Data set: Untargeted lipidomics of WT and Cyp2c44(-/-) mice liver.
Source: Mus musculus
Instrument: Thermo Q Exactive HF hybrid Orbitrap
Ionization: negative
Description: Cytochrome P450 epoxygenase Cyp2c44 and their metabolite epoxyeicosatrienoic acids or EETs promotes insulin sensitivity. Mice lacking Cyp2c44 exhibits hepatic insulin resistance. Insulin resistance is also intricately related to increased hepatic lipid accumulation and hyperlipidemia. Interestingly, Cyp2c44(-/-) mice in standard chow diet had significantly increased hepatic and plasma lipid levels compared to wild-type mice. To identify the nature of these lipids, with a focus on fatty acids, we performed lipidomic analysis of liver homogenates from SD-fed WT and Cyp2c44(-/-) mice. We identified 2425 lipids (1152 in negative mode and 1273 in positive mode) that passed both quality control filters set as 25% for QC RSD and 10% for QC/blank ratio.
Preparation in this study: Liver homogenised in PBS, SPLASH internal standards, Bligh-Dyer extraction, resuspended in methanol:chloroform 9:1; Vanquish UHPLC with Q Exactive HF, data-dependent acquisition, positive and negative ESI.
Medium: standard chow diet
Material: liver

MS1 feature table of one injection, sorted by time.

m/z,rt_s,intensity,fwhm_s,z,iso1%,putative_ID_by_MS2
588.898,79,8.9e6,7,1,10,
656.885,79,5.3e6,7,1,12,
724.873,79,3.8e6,7,1,13,
792.861,79,2.5e6,7,1,15,
782.832,79,2.4e6,7,1,18,
860.848,79,1.4e6,7,1,13,
850.820,79,1.4e6,7,1,20,
316.948,80,2.8e7,8,1,6,
248.961,80,2.5e7,9,1,5,
384.936,80,2.0e7,8,1,7,
452.923,80,1.6e7,8,1,8,
520.911,80,1.2e7,7,1,10,
306.920,80,9.5e6,8,1,5,
442.894,80,7.7e6,7,1,6,
374.907,80,7.4e6,8,1,6,
510.882,80,6.1e6,7,1,8,
238.932,80,5.6e6,8,1,4,
578.869,80,5.2e6,7,1,9,
646.856,80,4.1e6,7,1,13,
714.844,80,3.1e6,7,1,15,
468.897,80,3.1e6,8,1,6,
400.910,80,2.8e6,8,1,7,
536.885,80,2.7e6,8,1,6,
604.872,80,2.3e6,7,1,7,
296.891,80,2.0e6,8,-,-,
500.853,80,1.8e6,7,-,-,
568.840,80,1.7e6,7,1,9,
432.866,80,1.7e6,7,-,-,
672.859,80,1.7e6,7,1,9,
364.878,80,1.7e6,8,-,-,
636.828,80,1.6e6,7,1,15,
594.843,80,1.5e6,7,-,-,
526.856,80,1.4e6,8,-,-,
704.815,80,1.4e6,7,1,19,
662.830,80,1.3e6,7,-,-,
332.923,81,2.6e6,8,1,6,
458.868,81,1.5e6,8,-,-,
264.935,81,1.4e6,8,-,-,
271.006,82,1.5e6,8,-,-,
212.980,88,3.5e6,17,-,-,
317.125,89,5.8e6,10,1,15,C14H21O8-
257.103,89,4.6e6,10,1,13,C12H17O6-
239.093,89,3.9e6,10,1,16,C12H15O5-
331.141,89,3.1e6,12,1,17,C15H23O8-
303.109,89,2.8e6,11,1,16,C13H19O8-
373.151,89,2.8e6,11,1,18,
347.136,89,2.6e6,9,1,17,C15H23O9-
343.141,89,2.5e6,10,1,18,
319.141,89,2.5e6,11,1,15,
315.146,89,2.4e6,11,1,15,
329.161,89,2.2e6,12,1,19,
301.130,89,2.1e6,11,1,13,
287.114,89,1.9e6,11,-,-,
387.203,89,1.9e6,12,1,22,
313.130,89,1.9e6,11,1,17,
359.136,89,1.8e6,10,-,-,
315.110,89,1.6e6,11,-,-,
273.098,89,1.6e6,11,-,-,
447.188,89,1.6e6,12,1,25,
389.147,89,1.5e6,9,1,17,
375.131,89,1.4e6,10,-,-,
371.136,89,1.3e6,11,-,-,
361.151,90,3.7e6,12,1,22,C16H25O9-
375.167,90,3.4e6,12,1,18,
359.172,90,3.1e6,11,1,20,
271.119,90,3.0e6,11,1,15,
417.178,90,3.0e6,11,1,22,
317.161,90,3.0e6,11,1,16,
419.193,90,3.0e6,17,1,21,
345.156,90,2.7e6,14,1,20,C16H25O8-
389.183,90,2.6e6,15,1,22,C18H29O9-
431.193,90,2.6e6,12,1,20,C20H31O10-
403.162,90,2.6e6,11,1,20,
391.198,90,2.3e6,11,1,20,
375.203,90,2.3e6,11,1,20,
289.130,90,2.2e6,11,1,13,C13H21O7-
417.214,90,2.2e6,12,1,26,
387.167,90,2.2e6,12,1,19,
373.187,90,2.1e6,15,1,19,
433.209,90,2.1e6,16,1,23,
401.183,90,2.0e6,15,1,20,
357.156,90,2.0e6,12,1,18,
333.156,90,1.9e6,11,1,18,
229.108,90,1.8e6,11,-,-,
241.108,90,1.8e6,14,-,-,
347.172,90,1.8e6,12,1,20,
329.125,90,1.7e6,11,-,-,
461.204,90,1.7e6,11,1,26,C21H33O11-
227.093,90,1.7e6,11,-,-,C11H15O5-
405.178,90,1.6e6,11,1,19,
435.188,90,1.6e6,15,-,-,C19H31O11-
201.077,90,1.6e6,12,-,-,C9H13O5-
391.163,90,1.6e6,12,-,-,
285.135,90,1.5e6,11,-,-,
371.172,90,1.5e6,12,1,19,
473.203,90,1.4e6,12,1,26,
327.146,90,1.4e6,11,-,-,
433.245,90,1.4e6,11,1,22,
303.146,90,1.4e6,11,-,-,
399.167,90,1.4e6,12,1,21,
377.183,90,1.4e6,11,-,-,
415.162,90,1.4e6,12,-,-,
363.167,90,1.3e6,11,-,-,
377.147,90,1.3e6,10,-,-,
245.103,90,1.3e6,11,-,-,C11H17O6-
385.188,90,1.3e6,12,-,-,
385.151,90,1.3e6,12,-,-,
331.177,90,1.3e6,18,-,-,
405.214,90,1.3e6,16,1,22,
429.177,90,1.3e6,14,1,25,
443.193,90,1.3e6,12,1,28,
403.198,91,2.8e6,12,1,21,
283.119,91,2.8e6,11,1,17,C14H19O6-
299.114,91,2.2e6,12,1,16,C14H19O7-
445.209,91,2.0e6,20,1,22,
459.224,91,1.9e6,18,1,24,
461.240,91,1.8e6,24,1,27,
475.219,91,1.8e6,17,1,26,C22H35O11-
215.093,91,1.8e6,10,-,-,
429.214,91,1.7e6,28,1,26,
415.198,91,1.6e6,17,1,24,
489.235,91,1.5e6,17,1,28,C23H37O11-
361.188,91,1.4e6,14,1,20,
435.224,91,1.3e6,12,1,24,
463.220,91,1.3e6,18,1,25,
514.285,91,1.3e6,9,1,49,
471.224,92,1.3e6,11,1,29,C23H35O10-
213.114,93,2.0e7,7,1,12,C11H17O4-
393.229,97,2.0e6,6,1,23,
273.135,99,2.4e6,16,-,-,
477.235,99,2.1e6,17,1,23,
447.224,99,2.0e6,19,1,24,
201.114,99,1.6e6,7,-,-,C10H17O4-
431.229,100,2.1e6,18,1,23,
275.114,100,2.1e6,6,-,-,C12H19O7-
533.314,100,1.9e6,6,-,-,
505.266,101,1.4e6,19,1,23,
489.271,101,1.3e6,19,1,29,
329.234,103,1.5e6,3,-,-,
391.213,105,2.9e6,5,-,-,
259.119,106,3.1e6,6,1,14,
391.162,106,2.8e6,6,-,-,
413.219,106,1.4e6,24,1,26,
533.314,108,3.2e6,5,1,33,
453.287,109,8.1e6,5,1,28,
221.082,110,2.0e6,6,-,-,
329.234,112,1.4e6,8,1,18,
439.235,115,1.3e6,5,-,-,
451.271,116,1.7e6,5,-,-,C25H39O7-
369.156,118,1.5e6,5,-,-,
253.145,120,1.3e6,5,-,-,
377.234,121,1.7e6,5,1,24,
327.219,121,1.5e6,5,1,20,C18H31O5-
353.234,121,1.4e6,5,1,24,
375.219,121,1.4e6,5,1,25,
540.274,121,1.3e6,5,1,25,
293.177,122,5.9e6,5,-,-,
239.130,143,2.7e6,13,1,15,C13H19O4-
568.269,198,1.7e6,9,1,31,C28H43NO9P-
619.289,207,3.0e6,8,1,33,LPI 20:4; C29H49O12P [M-H]-
317.213,210,2.1e6,11,1,22,
311.170,210,1.6e6,13,1,18,
319.229,219,1.4e6,9,1,20,
343.229,220,1.2e7,9,1,25,
383.281,223,1.5e6,12,1,24,C22H39O5-
619.289,223,1.3e6,8,1,32,LPI 20:4; C29H49O12P [M-H]-
341.213,228,1.7e6,7,1,23,
295.229,230,9.7e6,13,1,20,C18H31O3-
432.222,231,9.3e6,7,1,27,C24H34NO4S-
343.228,232,1.0e7,17,1,24,
319.228,234,9.1e6,7,1,22,C20H31O3-
612.330,238,4.8e7,7,1,34,LPC 22:6; C30H50NO7P [M+HCOO]-
410.238,240,1.4e6,7,1,27,
297.244,241,1.9e6,8,1,20,
386.238,242,2.7e6,7,1,23,
524.279,246,9.0e7,7,1,30,
1049.565,246,2.4e6,6,1,62,
538.315,247,3.6e6,7,1,31,
588.331,249,2.8e7,7,1,34,LPC 20:4; C28H50NO7P [M+HCOO]-
293.213,249,1.4e6,7,1,21,
612.330,250,2.0e7,6,1,35,
325.185,250,2.5e6,11,1,19,
355.286,251,1.6e6,9,1,23,C21H39O4-
564.330,255,6.1e7,6,1,30,
319.228,255,8.5e6,13,1,22,C20H31O3-
450.263,255,2.3e6,7,1,24,LPE 16:1; C21H42NO7P [M-H]-
1043.611,256,1.4e6,6,1,60,
524.279,257,5.5e7,6,1,30,
500.279,257,3.9e7,7,1,28,
614.346,262,1.6e6,6,1,34,LPC 22:5; C30H52NO7P [M+HCOO]-
588.331,263,1.1e7,6,1,33,LPC 20:4; C28H50NO7P [M+HCOO]-
476.279,264,1.5e7,7,1,25,LPE 18:2; C23H44NO7P [M-H]-
325.185,267,1.7e6,6,1,19,
500.279,270,2.3e7,6,1,29,
526.294,270,4.7e6,6,1,31,LPE 22:5; C27H46NO7P [M-H]-
564.331,271,3.4e7,6,1,31,
367.286,273,2.3e6,6,1,24,C22H39O4-
526.315,275,2.9e6,6,1,29,
319.229,278,3.4e6,6,1,21,FA 20:4;O; C20H32O3 [M-H]-
476.279,280,1.3e7,6,1,26,
343.229,282,8.4e6,5,1,26,
590.347,283,4.8e6,6,1,32,LPC 20:3; C28H52NO7P [M+HCOO]-
526.295,283,2.0e6,6,1,30,
362.238,284,1.5e6,5,1,19,
339.201,289,3.7e6,7,1,21,
317.213,291,1.7e6,5,1,21,
502.295,292,2.2e6,6,1,27,LPE 20:3; C25H46NO7P [M-H]-
341.213,293,2.0e6,6,1,25,FA 22:7;O; C22H30O3 [M-H]-
590.347,296,1.6e6,5,1,34,LPC 20:3; C28H52NO7P [M+HCOO]-
540.331,299,2.9e7,5,1,28,
388.254,300,2.2e6,6,1,24,
425.328,304,2.1e6,13,1,28,C25H45O5-
452.279,308,1.2e7,6,1,25,
397.333,308,1.5e6,7,1,26,C24H45O4-
573.390,311,1.4e6,6,1,28,
566.346,312,2.7e7,5,1,31,
295.228,312,6.0e6,5,1,21,C18H31O3-
1061.679,313,1.8e6,3,1,54,
608.318,314,2.0e6,8,1,31,
540.331,315,4.1e8,6,1,28,
1035.664,315,4.0e7,4,1,54,
1530.996,315,5.0e6,4,1,76,
480.310,315,4.1e6,6,1,28,C23H47NO7P-
537.224,315,1.7e6,8,-,-,
543.467,315,1.6e6,7,-,-,
540.101,315,1.6e6,9,-,-,
473.283,316,1.1e7,5,1,30,
528.310,317,2.0e6,6,1,31,LPE 22:4; C27H48NO7P [M-H]-
624.352,320,7.0e6,6,1,33,
339.291,320,4.2e6,5,1,22,
478.294,321,6.5e6,6,1,27,LPE 18:1; C23H46NO7P [M-H]-
712.405,322,2.0e6,7,1,39,
452.279,323,2.0e8,6,1,24,
905.565,323,9.9e6,6,1,48,C42H87N2O14P2-
845.468,323,2.4e6,6,1,57,
573.390,324,1.6e7,6,1,32,
980.671,324,1.6e6,4,1,53,
973.627,325,3.1e6,5,1,47,
397.333,325,2.6e6,7,1,25,C24H45O4-
566.346,326,5.8e7,5,1,30,
638.367,326,2.8e6,9,1,34,
369.302,328,1.9e6,6,1,24,C22H41O4-
536.300,329,7.2e6,7,1,29,C25H47NO9P-
485.338,332,5.5e6,5,1,25,
411.349,332,1.9e6,6,1,29,C25H47O4-
478.294,335,9.8e7,6,1,26,
957.596,335,2.8e6,5,1,51,
562.315,337,2.1e6,7,1,26,
666.363,337,1.3e6,8,1,31,C31H57NO12P-
409.333,338,2.9e6,6,1,29,C25H45O4-
592.362,338,1.6e6,6,1,31,
664.384,340,2.1e6,7,1,37,
339.234,340,1.8e6,5,1,24,C23H31O2-
554.347,341,4.2e6,5,1,30,
526.352,344,4.5e6,6,1,29,C25H53NO8P-
578.310,344,3.0e6,7,1,29,
467.375,344,1.9e6,8,1,30,
301.218,345,2.8e7,5,1,23,
271.228,345,7.9e6,5,1,17,C16H31O3-
401.143,345,2.4e6,6,-,-,
564.331,345,2.2e6,5,1,30,
504.310,347,1.4e6,6,1,32,LPE 20:2; C25H48NO7P [M-H]-
436.284,348,2.8e6,6,1,34,C21H43NO6P-
554.346,349,1.7e7,6,1,30,
599.320,350,4.7e7,6,1,31,
524.300,351,1.3e7,6,1,28,LPS 18:0; C24H48NO9P [M-H]-
785.410,351,1.5e6,6,1,39,
339.234,352,1.4e7,5,1,25,C23H31O2-
552.368,352,3.0e6,5,1,30,
390.269,354,5.5e6,5,1,22,
474.302,354,1.9e6,3,-,-,
697.357,355,3.9e6,6,1,37,
377.144,355,1.3e6,5,1,26,
399.276,355,1.3e6,5,-,-,C22H39O6-
438.300,355,1.3e6,6,1,25,
466.294,357,1.0e7,6,1,26,LPE 17:0; C22H46NO7P [M-H]-
297.244,358,5.3e6,5,1,19,C18H33O3-
467.375,359,3.2e6,12,1,32,C28H51O5-
534.321,359,3.2e6,5,1,31,
618.394,360,2.8e7,5,1,39,
362.155,360,2.1e7,5,1,19,
664.400,360,8.8e6,5,1,41,
275.086,360,5.0e6,5,1,15,
259.091,360,3.8e6,5,1,15,
303.082,360,3.2e6,5,1,18,
277.218,360,1.8e6,5,1,20,
511.305,362,2.2e6,5,1,28,LPG 18:0; C24H49O9P [M-H]-
271.228,362,1.9e6,6,1,18,C16H31O3-
694.430,363,1.3e6,6,1,41,
568.362,366,1.8e7,5,1,30,
440.317,366,7.1e6,4,1,35,C28H42NO3-
439.380,366,3.5e6,8,1,31,
522.321,366,2.7e6,4,-,-,C25H49NO8P-
508.305,366,2.3e6,8,1,32,
415.271,366,1.6e6,4,-,-,
378.302,366,1.5e6,3,-,-,
450.302,366,1.5e6,6,1,38,
327.234,367,5.9e8,4,1,24,
655.473,367,1.4e8,4,1,49,C44H63O4-
373.239,367,1.1e7,4,1,22,C23H33O4-
283.243,367,6.3e6,4,-,-,
427.158,367,5.2e6,5,1,33,
387.276,367,4.2e6,5,1,22,C21H39O6-
326.271,367,2.5e6,3,-,-,
481.390,367,2.2e6,5,1,31,
323.260,367,2.2e6,3,-,-,
826.489,367,2.1e6,7,1,62,
395.220,367,2.0e6,4,-,-,C23H32NaO4-
231.932,367,1.8e6,5,-,-,
725.388,367,1.7e6,4,1,42,
850.597,367,1.7e6,4,1,48,
525.417,367,1.6e6,8,1,35,C31H57O6-
495.406,367,1.6e6,8,1,35,
754.391,367,1.4e6,4,1,49,
551.432,367,1.4e6,7,1,36,C33H59O6-
265.148,367,1.4e6,4,-,-,
426.302,368,6.9e6,3,1,35,
437.364,368,2.0e6,8,1,30,C27H49O4-
363.210,369,7.4e6,7,1,25,
297.244,371,2.8e6,7,1,23,C18H33O3-
618.395,373,9.1e6,5,1,39,
538.316,373,1.6e6,5,1,26,
664.401,373,1.4e6,5,-,-,
480.310,375,2.0e7,6,1,27,
381.338,375,6.4e6,6,1,27,
652.383,377,2.6e6,6,1,38,
568.362,378,2.9e8,5,1,31,
1091.726,378,2.0e7,4,1,61,
508.341,378,2.1e6,5,1,34,
636.349,378,1.6e6,7,1,29,
439.380,379,5.8e6,8,1,32,C27H51O4-
386.274,379,1.6e6,4,1,35,C21H41NO3S [M-H]-
465.395,380,2.0e6,6,1,31,
303.234,381,1.6e8,4,1,23,
607.473,381,2.7e7,4,1,45,C40H63O4-
392.318,381,5.0e6,4,1,24,
349.239,381,3.0e6,4,1,20,C21H33O4-
339.210,381,2.3e6,4,-,-,
411.348,382,6.8e6,6,1,28,C25H47O4-
453.396,382,6.2e6,5,1,33,
495.406,382,2.4e6,8,-,-,
594.378,382,2.1e6,6,1,38,LPC 20:1; C28H56NO7P [M+HCOO]-
403.159,382,1.9e6,6,-,-,
881.498,382,1.8e6,6,1,52,
411.276,382,1.3e6,5,-,-,
564.331,383,5.6e6,5,1,29,C27H51NO9P-
666.399,383,2.5e6,7,1,40,
652.384,383,2.3e6,6,1,37,
297.244,383,1.9e6,5,-,-,C18H33O3-
480.310,386,2.6e8,6,1,26,
961.627,386,1.5e7,5,1,53,C46H95N2O14P2-
329.249,386,4.5e6,8,1,25,
451.380,386,4.0e6,10,1,34,
772.478,387,3.1e6,5,1,43,
662.440,387,1.6e6,5,1,43,
437.291,389,7.9e6,6,1,26,
255.233,389,5.9e6,6,1,17,
439.307,389,5.6e6,4,1,26,
506.325,389,4.3e6,4,1,24,
469.318,389,2.0e6,7,1,25,
313.239,390,1.3e8,3,1,20,C18H33O4-
279.233,390,1.0e8,5,1,20,
881.498,390,7.6e6,5,1,55,C50H74O11P-
325.239,390,7.3e6,5,1,23,C19H33O4-
395.353,390,6.8e6,5,1,26,
379.159,390,3.7e6,6,1,27,
411.349,390,2.8e6,6,-,-,C25H47O4-
487.328,390,2.8e6,5,1,28,
609.510,390,2.4e6,5,-,-,
578.346,390,2.1e6,7,1,31,
614.346,390,2.1e6,5,-,-,
459.297,390,2.0e6,6,1,22,
401.291,390,1.7e6,5,-,-,
593.479,390,1.7e6,5,1,37,
567.463,390,1.6e6,6,1,40,
692.415,390,1.6e6,5,1,54,
231.932,390,1.3e6,6,-,-,
445.281,391,6.6e6,6,1,26,
369.265,391,5.3e6,14,1,24,C21H37O5-
628.362,391,2.2e6,6,-,-,
443.302,391,2.1e6,4,-,-,
949.530,391,2.1e6,7,1,57,
523.437,391,1.9e6,6,1,41,C32H59O5-
684.388,391,1.8e6,4,-,-,
397.370,391,1.8e6,6,1,31,
826.489,391,1.7e6,7,1,50,
245.103,391,1.6e6,7,-,-,C11H17O6-
651.412,391,1.6e6,4,1,36,
501.308,391,1.5e6,6,-,-,
463.291,391,1.5e6,8,-,-,
527.323,391,1.3e6,6,1,30,
339.255,393,5.9e6,9,1,21,C20H35O4-
399.276,393,3.0e6,5,-,-,C22H39O6-
417.286,393,1.4e6,8,-,-,
425.365,394,2.2e6,6,1,28,C26H49O4-
606.342,394,1.7e6,7,1,34,
409.297,395,1.7e7,5,1,26,C24H41O5-
620.357,396,1.4e6,7,1,31,
592.363,396,1.4e6,5,-,-,
461.328,398,4.4e6,6,1,31,C28H45O5-
